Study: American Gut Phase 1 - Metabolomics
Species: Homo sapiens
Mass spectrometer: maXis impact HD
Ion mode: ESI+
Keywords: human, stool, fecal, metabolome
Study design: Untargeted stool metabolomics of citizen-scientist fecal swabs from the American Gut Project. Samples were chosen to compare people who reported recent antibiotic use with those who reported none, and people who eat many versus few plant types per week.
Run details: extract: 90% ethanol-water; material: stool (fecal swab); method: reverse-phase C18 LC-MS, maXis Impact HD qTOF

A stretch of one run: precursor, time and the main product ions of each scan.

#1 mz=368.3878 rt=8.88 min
(144.1388,5)
(145.1018,4)
(227.1960,5)
(241.1966,5)
(257.2729,4)
(270.2794,5)
(349.3221,12)
(350.3304,5)
(368.3908,100)

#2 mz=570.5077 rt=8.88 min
(117.0890,44)
(137.1051,31)
(175.1294,64)
(177.1132,29)
(188.1341,30)
(227.1987,36)
(280.2664,32)
(552.4861,56)
(568.5690,35)
(570.5131,100)

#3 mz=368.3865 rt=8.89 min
(137.1312,3)
(144.1371,12)
(256.2675,3)
(282.3168,3)
(343.8901,2)
(344.1732,3)
(349.3187,2)
(366.1676,2)
(366.3134,3)
(368.3894,100)

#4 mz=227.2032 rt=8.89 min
(83.0857,7)
(95.0829,4)
(124.0720,4)
(125.1161,7)
(184.2151,6)
(193.1521,8)
(227.2035,100)

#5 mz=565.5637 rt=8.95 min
(117.0897,43)
(146.1121,17)
(175.1351,20)
(280.2358,14)
(282.2757,61)
(283.2798,14)
(309.3304,18)
(310.3154,96)
(311.3170,26)
(565.5670,100)

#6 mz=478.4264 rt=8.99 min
(98.9832,100)
(116.9939,10)
(124.0855,3)
(198.1866,18)
(199.1878,4)
(227.1981,3)
(267.1741,11)
(363.1732,3)
(435.3605,14)
(436.3734,3)

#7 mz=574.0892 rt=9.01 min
(87.0428,34)
(117.0900,100)
(175.1331,99)
(186.1240,86)
(204.1547,31)
(215.1447,37)
(227.1993,44)
(273.1911,33)
(277.2145,57)
(571.4210,80)

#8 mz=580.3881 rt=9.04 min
(108.0862,22)
(175.1306,29)
(227.2004,79)
(249.2267,22)
(255.2314,80)
(263.2366,29)
(277.2175,39)
(279.2386,33)
(562.5222,34)
(580.3928,100)

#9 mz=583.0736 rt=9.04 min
(117.0897,19)
(133.0852,18)
(175.1338,16)
(227.2019,29)
(244.1640,16)
(255.2297,42)
(580.3878,100)
(580.8906,72)
(581.4292,18)
(581.5674,18)

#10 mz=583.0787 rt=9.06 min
(81.0294,22)
(117.0923,20)
(175.1304,11)
(186.1199,21)
(215.1487,16)
(255.2299,13)
(580.3870,100)
(580.5525,20)
(580.8884,68)
(581.3867,13)

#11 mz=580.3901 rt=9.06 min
(117.0877,29)
(175.1328,29)
(179.1431,29)
(277.2161,50)
(279.2325,20)
(281.2483,22)
(282.2786,39)
(295.2280,74)
(559.4768,38)
(580.3939,100)

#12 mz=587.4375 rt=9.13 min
(108.0854,44)
(115.0771,23)
(117.0897,100)
(137.1078,23)
(175.1332,100)
(204.1540,61)
(233.1769,43)
(291.2132,27)
(558.0191,23)
(585.4019,43)

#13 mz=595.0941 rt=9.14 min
(99.0795,32)
(117.0904,100)
(175.1327,52)
(186.1249,37)
(233.1702,35)
(244.1638,27)
(273.1890,31)
(297.2426,29)
(311.2950,28)
(337.2815,30)

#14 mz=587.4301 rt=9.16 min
(115.0762,15)
(117.0916,74)
(137.1057,14)
(146.1129,29)
(175.1328,100)
(176.1333,17)
(204.1525,13)
(233.1749,31)
(584.4598,28)
(585.4517,10)

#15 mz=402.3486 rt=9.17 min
(108.0561,3)
(121.0642,5)
(136.0517,10)
(137.0603,20)
(138.0678,17)
(163.0748,5)
(177.0907,36)
(178.0956,4)
(192.1095,3)
(402.3505,100)

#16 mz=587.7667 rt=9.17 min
(115.0731,19)
(117.0903,100)
(118.0962,18)
(146.1126,11)
(175.1322,81)
(204.1535,13)
(233.1722,50)
(584.4578,37)
(585.4048,9)
(585.4623,13)

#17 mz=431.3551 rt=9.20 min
(98.9841,100)
(116.9916,7)
(137.0603,7)
(151.0708,6)
(167.0706,16)
(177.0884,6)
(189.0964,6)
(207.1031,8)
(429.2836,7)
(431.3509,64)

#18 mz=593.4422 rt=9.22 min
(108.0842,16)
(115.0723,13)
(117.0915,100)
(146.1145,15)
(175.1332,73)
(186.1239,28)
(215.1471,27)
(233.1756,47)
(310.3115,30)
(311.2972,20)

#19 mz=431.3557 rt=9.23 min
(85.0994,5)
(98.9835,100)
(116.9945,6)
(151.0769,5)
(165.0900,8)
(167.0696,24)
(221.1166,5)
(429.2825,8)
(429.3785,13)
(431.3503,39)

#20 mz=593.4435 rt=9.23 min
(81.0301,23)
(101.0940,13)
(115.0743,13)
(117.0901,100)
(175.1329,45)
(186.1267,50)
(233.1752,29)
(244.1630,26)
(291.2161,15)
(310.3052,13)

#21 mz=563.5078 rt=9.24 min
(171.1369,16)
(228.2036,18)
(282.2794,85)
(299.3065,22)
(309.3286,24)
(310.3102,100)
(327.3352,14)
(543.4904,14)
(561.3242,43)
(561.4830,16)

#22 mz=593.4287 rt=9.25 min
(99.0799,23)
(117.0916,98)
(157.1261,27)
(175.1335,100)
(186.1263,44)
(204.1579,34)
(215.1457,45)
(233.1730,29)
(244.1660,27)
(291.2260,35)

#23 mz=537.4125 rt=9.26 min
(198.9081,5)
(203.1277,5)
(212.1850,5)
(250.2514,17)
(264.2768,6)
(281.2960,8)
(282.2791,33)
(509.3740,5)
(522.4889,9)
(537.4147,100)

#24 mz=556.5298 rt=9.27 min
(233.2255,8)
(252.2670,16)
(270.2774,25)
(271.2895,6)
(288.2908,5)
(520.5096,7)
(538.5196,34)
(539.5222,11)
(554.4319,9)
(556.5322,100)

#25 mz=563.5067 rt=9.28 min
(125.1329,11)
(263.2385,16)
(281.2957,21)
(282.2799,100)
(299.3044,10)
(309.3273,16)
(310.3088,78)
(311.3117,19)
(327.3401,16)
(561.3280,22)

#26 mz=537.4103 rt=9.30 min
(256.2343,6)
(281.2962,7)
(282.2782,21)
(283.2739,6)
(284.2985,7)
(299.3058,12)
(311.3047,5)
(320.1853,5)
(416.0641,5)
(537.4126,100)

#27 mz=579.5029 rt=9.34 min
(121.1021,16)
(153.1257,28)
(183.1415,14)
(279.2327,100)
(280.2398,16)
(297.2470,45)
(298.2458,19)
(324.2912,14)
(576.4214,17)
(577.4387,22)

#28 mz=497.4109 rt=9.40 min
(98.9819,8)
(116.9969,6)
(214.2163,11)
(415.3315,8)
(436.3694,10)
(457.3512,7)
(475.3723,8)
(494.5650,78)
(495.5662,49)
(497.4049,100)

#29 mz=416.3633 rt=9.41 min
(150.0669,7)
(151.0743,100)
(152.0806,11)
(163.1103,4)
(164.0841,4)
(165.0900,8)
(177.0912,10)
(191.1067,18)
(205.1190,8)
(416.3662,87)

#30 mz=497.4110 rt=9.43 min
(87.0454,7)
(98.9844,34)
(116.9920,7)
(171.1382,8)
(268.1813,7)
(435.3624,9)
(494.4400,7)
(494.5651,59)
(495.5717,41)
(497.4143,100)

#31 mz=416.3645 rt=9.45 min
(119.0857,4)
(123.0819,4)
(150.0678,7)
(151.0750,70)
(152.0788,9)
(164.0828,3)
(177.0955,7)
(191.1072,16)
(205.1224,10)
(416.3652,100)

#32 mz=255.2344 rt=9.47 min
(226.1683,8)
(239.1441,5)
(255.2319,100)

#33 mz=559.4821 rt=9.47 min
(252.2710,12)
(264.2690,100)
(265.2734,15)
(279.2345,7)
(282.2830,16)
(541.4742,7)
(544.5074,58)
(545.5150,18)
(556.5331,12)
(557.5236,8)

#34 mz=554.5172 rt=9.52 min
(83.0865,8)
(133.0866,9)
(252.2698,18)
(264.2688,100)
(265.2719,12)
(282.2760,11)
(507.4921,8)
(518.4889,17)
(536.5043,74)
(537.5071,28)

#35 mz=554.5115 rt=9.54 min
(89.0557,14)
(157.1239,13)
(252.2629,26)
(264.2714,100)
(282.2777,25)
(330.2651,13)
(518.4941,25)
(519.4977,21)
(536.5038,81)
(537.5154,27)

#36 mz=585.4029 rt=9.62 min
(227.2011,100)
(228.2007,12)
(255.2319,75)
(256.2387,13)
(265.2521,14)
(282.2742,20)
(283.2633,40)
(570.5108,14)
(582.8629,12)
(585.3973,25)

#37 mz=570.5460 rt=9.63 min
(254.2831,11)
(266.2867,17)
(284.2942,15)
(534.5244,12)
(552.5359,33)
(553.5433,15)
(554.5395,6)
(567.4612,28)
(568.4716,15)
(570.5479,100)

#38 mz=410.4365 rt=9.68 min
(83.0848,20)
(97.0641,18)
(158.1451,8)
(172.1658,9)
(229.1546,9)
(257.2353,9)
(323.8057,11)
(357.3386,10)
(368.3872,10)
(410.4359,100)

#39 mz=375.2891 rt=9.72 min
(109.0990,18)
(175.1483,17)
(201.1592,15)
(311.2751,45)
(321.2602,28)
(339.2713,57)
(340.2697,13)
(357.2788,100)
(358.2860,32)
(375.2916,68)

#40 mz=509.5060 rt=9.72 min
(133.0887,23)
(226.2182,21)
(253.2639,13)
(254.2477,30)
(255.2448,15)
(282.2046,13)
(282.2806,40)
(299.3146,13)
(310.3054,13)
(509.5082,100)

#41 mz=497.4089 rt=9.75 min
(98.9837,34)
(175.1524,5)
(267.1725,8)
(297.1743,5)
(457.3343,13)
(494.4008,7)
(494.5271,6)
(494.5664,52)
(495.5695,34)
(497.4094,100)

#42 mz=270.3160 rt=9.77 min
(85.0639,6)
(85.0979,9)
(95.0783,9)
(99.1188,12)
(138.0679,5)
(230.1609,6)
(241.2117,6)
(270.3166,100)

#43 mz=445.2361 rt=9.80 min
(139.0852,29)
(231.1916,38)
(244.0726,17)
(251.0458,24)
(385.1163,22)
(441.1052,13)
(442.9332,19)
(443.2502,17)
(443.3277,100)

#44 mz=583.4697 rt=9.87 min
(280.2459,7)
(280.3044,12)
(298.3080,21)
(306.2762,19)
(316.3189,5)
(324.2832,5)
(548.5386,5)
(566.5521,21)
(567.5541,9)
(583.4739,100)

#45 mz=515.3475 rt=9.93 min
(81.0327,8)
(84.0300,8)
(84.0451,14)
(98.9833,24)
(320.2139,7)
(405.9809,6)
(437.1972,8)
(469.3315,8)
(513.4407,8)
(515.3532,100)

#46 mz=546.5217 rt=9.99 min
(100.1166,13)
(152.1308,11)
(264.2700,100)
(265.2724,28)
(273.1894,10)
(306.2770,15)
(479.3181,17)
(528.5272,23)
(543.3869,19)
(546.5168,47)

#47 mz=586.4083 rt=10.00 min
(81.0720,15)
(306.2771,20)
(322.2743,17)
(324.2915,37)
(566.5555,30)
(583.3934,25)
(583.4770,77)
(584.4661,18)
(584.5592,27)
(586.4088,100)

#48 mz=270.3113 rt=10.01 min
(97.0975,100)
(229.1029,89)
(254.2534,71)

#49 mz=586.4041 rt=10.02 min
(191.1824,14)
(207.1381,16)
(305.2581,11)
(308.2911,12)
(324.2863,12)
(428.0887,13)
(566.5609,18)
(583.4746,27)
(584.4701,15)
(586.4078,100)

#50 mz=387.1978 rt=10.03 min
(141.0739,10)
(169.0683,5)
(175.0936,5)
(339.3456,5)
(342.1873,7)
(346.9846,6)
(361.2518,7)
(383.4741,7)
(385.2598,32)
(387.1983,100)

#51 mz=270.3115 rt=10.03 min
(211.1323,100)
(226.2537,89)

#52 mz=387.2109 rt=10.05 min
(111.1173,20)
(225.0369,21)
(283.2649,14)
(312.0778,14)
(341.1921,100)
(371.2489,16)
(376.2190,18)
(385.2527,98)

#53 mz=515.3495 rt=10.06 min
(89.0590,5)
(98.9830,8)
(161.0731,4)
(285.2624,4)
(294.1343,3)
(512.3784,4)
(512.4415,4)
(512.4982,6)
(513.3376,8)
(515.3522,100)

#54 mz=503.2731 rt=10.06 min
(99.0782,51)
(170.8230,42)
(307.2779,64)
(318.1855,49)
(355.2372,41)
(455.9838,34)
(457.2758,36)
(458.2499,34)
(501.3336,100)
(501.3673,36)

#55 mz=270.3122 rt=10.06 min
(189.1127,100)

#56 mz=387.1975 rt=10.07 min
(147.0589,4)
(207.1254,4)
(254.1097,3)
(256.2625,2)
(342.1955,3)
(381.8792,5)
(385.2317,9)
(385.3458,2)
(387.2011,100)

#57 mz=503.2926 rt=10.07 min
(150.0658,44)
(284.2682,32)
(311.2913,36)
(412.2830,40)
(457.2735,82)
(497.7505,32)
(500.4757,47)
(501.3096,74)
(501.3377,100)
(501.3826,78)

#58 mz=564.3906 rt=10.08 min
(261.2167,7)
(265.2688,6)
(282.2753,13)
(310.3153,13)
(327.3333,6)
(516.3259,7)
(561.3245,100)
(561.4079,10)
(562.3226,38)
(564.3892,19)

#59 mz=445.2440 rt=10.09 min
(87.0432,6)
(137.1309,4)
(276.1966,4)
(322.1463,6)
(341.1993,4)
(399.2325,19)
(428.3776,5)
(443.2938,13)
(443.3318,27)
(445.2394,100)

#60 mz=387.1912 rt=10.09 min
(322.9587,26)
(338.3890,24)
(339.3422,25)
(341.1968,83)
(368.4008,34)
(369.3589,23)
(383.4075,26)
(385.1433,29)
(385.2539,100)
(385.3078,40)

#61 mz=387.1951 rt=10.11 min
(95.0833,5)
(133.0875,5)
(283.1500,7)
(324.3215,4)
(339.3417,3)
(342.2060,4)
(345.1376,5)
(371.2312,8)
(385.2628,32)
(387.1987,100)

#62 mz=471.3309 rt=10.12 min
(98.9861,5)
(121.1010,5)
(125.0576,6)
(147.9184,4)
(175.1504,6)
(225.1769,5)
(230.2481,7)
(264.9618,4)
(409.2335,4)
(471.3291,100)

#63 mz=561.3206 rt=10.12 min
(200.1170,8)
(282.2859,9)
(515.3279,12)
(558.3840,9)
(558.4485,9)
(558.5327,8)
(558.8658,7)
(559.3775,98)
(559.5198,19)
(561.3194,100)

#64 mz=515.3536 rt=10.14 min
(84.0429,5)
(95.0860,4)
(98.9852,11)
(208.9167,4)
(469.3081,4)
(476.2299,4)
(485.4084,6)
(512.3691,4)
(513.3368,6)
(515.3530,100)

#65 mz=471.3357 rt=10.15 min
(153.1460,60)
(163.0919,100)
(177.1041,82)
(350.0932,78)
(366.2577,62)
(435.2759,78)
(468.5521,65)
(469.3710,60)
(469.4369,55)
(469.4880,70)

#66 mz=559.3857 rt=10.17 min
(87.0420,9)
(124.0861,8)
(273.1902,6)
(469.3104,6)
(515.3198,10)
(525.3384,6)
(537.4460,7)
(556.3126,7)
(557.3494,8)
(559.3798,100)

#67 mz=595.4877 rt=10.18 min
(117.0923,6)
(180.1043,8)
(243.0988,5)
(281.2618,9)
(306.2757,5)
(310.3002,6)
(311.3319,10)
(434.4348,6)
(554.0770,6)
(595.4883,100)

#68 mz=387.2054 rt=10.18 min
(81.0698,7)
(299.1470,5)
(341.1911,21)
(384.8919,4)
(385.2556,16)
(387.2032,100)

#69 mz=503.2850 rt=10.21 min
(87.0421,5)
(89.8914,5)
(133.0786,5)
(283.2625,7)
(436.3980,7)
(457.2715,24)
(501.3188,5)
(501.3738,12)
(501.4191,5)
(503.2845,100)

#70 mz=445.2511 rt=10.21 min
(179.9846,11)
(247.1735,18)
(251.1473,11)
(295.1890,13)
(341.1285,10)
(399.2342,25)
(400.2386,11)
(401.2355,10)
(441.2643,12)
(443.3107,100)

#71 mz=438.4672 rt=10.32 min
(87.0465,10)
(98.9852,72)
(200.2036,6)
(203.1328,10)
(373.2067,7)
(378.2748,7)
(412.9931,6)
(436.3693,6)
(436.4197,12)
(438.4680,100)

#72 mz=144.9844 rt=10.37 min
(121.9648,100)
(123.9662,7)
(131.9614,21)
(144.9825,43)

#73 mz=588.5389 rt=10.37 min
(307.3001,11)
(308.2958,52)
(309.2970,18)
(310.3054,12)
(326.3039,18)
(327.3120,13)
(585.4886,100)
(585.5413,10)
(585.9264,11)
(586.4901,36)

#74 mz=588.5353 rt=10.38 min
(306.2804,25)
(308.2937,53)
(309.3013,10)
(324.2948,23)
(326.3075,29)
(327.3147,21)
(585.4906,100)
(586.3981,9)
(586.4911,69)
(588.5420,37)

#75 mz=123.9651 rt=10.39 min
(83.0574,27)
(123.9654,100)

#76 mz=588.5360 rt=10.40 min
(306.2784,82)
(308.2957,100)
(309.2975,22)
(324.2914,36)
(325.2956,21)
(326.3044,52)
(327.3083,22)
(585.4825,79)
(586.4882,59)
(588.5334,31)

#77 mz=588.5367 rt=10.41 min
(306.2802,100)
(307.2842,25)
(308.2936,90)
(309.2942,27)
(324.2912,48)
(325.2965,11)
(326.3075,54)
(585.4866,45)
(586.4874,36)
(588.5425,27)

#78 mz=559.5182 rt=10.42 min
(87.0425,16)
(97.1000,20)
(124.0839,14)
(263.2357,29)
(282.2818,16)
(457.2846,22)
(515.3118,32)
(545.5036,13)
(557.3698,15)
(559.5220,100)

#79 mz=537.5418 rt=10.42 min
(176.9807,5)
(201.8710,6)
(205.7918,7)
(218.8674,5)
(281.2894,19)
(282.2787,100)
(299.3092,18)
(478.2665,6)
(507.8166,10)
(537.5369,37)

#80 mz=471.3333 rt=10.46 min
(117.0916,13)
(175.1072,4)
(180.1483,4)
(184.0725,3)
(268.1520,5)
(301.1392,4)
(335.2166,5)
(451.3278,3)
(469.4336,4)
(471.3300,100)

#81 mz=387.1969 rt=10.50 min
(145.0011,5)
(273.0772,6)
(305.9829,4)
(339.6571,5)
(341.1916,9)
(385.1805,4)
(385.2156,5)
(385.2505,25)
(385.3613,6)
(387.1998,100)

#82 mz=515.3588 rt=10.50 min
(88.0456,7)
(131.0748,7)
(234.0165,7)
(397.3901,10)
(408.1692,8)
(431.1628,6)
(469.3031,6)
(500.2556,7)
(513.3508,9)
(515.3535,100)

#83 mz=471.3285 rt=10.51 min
(219.9306,5)
(270.1458,6)
(336.9866,5)
(374.1783,8)
(408.9543,6)
(433.0173,9)
(468.4243,5)
(468.4563,10)
(469.3150,6)
(471.3284,100)

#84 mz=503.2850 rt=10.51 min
(127.8411,5)
(183.0652,5)
(223.0935,6)
(241.1310,8)
(401.2346,7)
(442.3932,9)
(443.0226,5)
(457.2721,9)
(501.3394,7)
(503.2801,100)
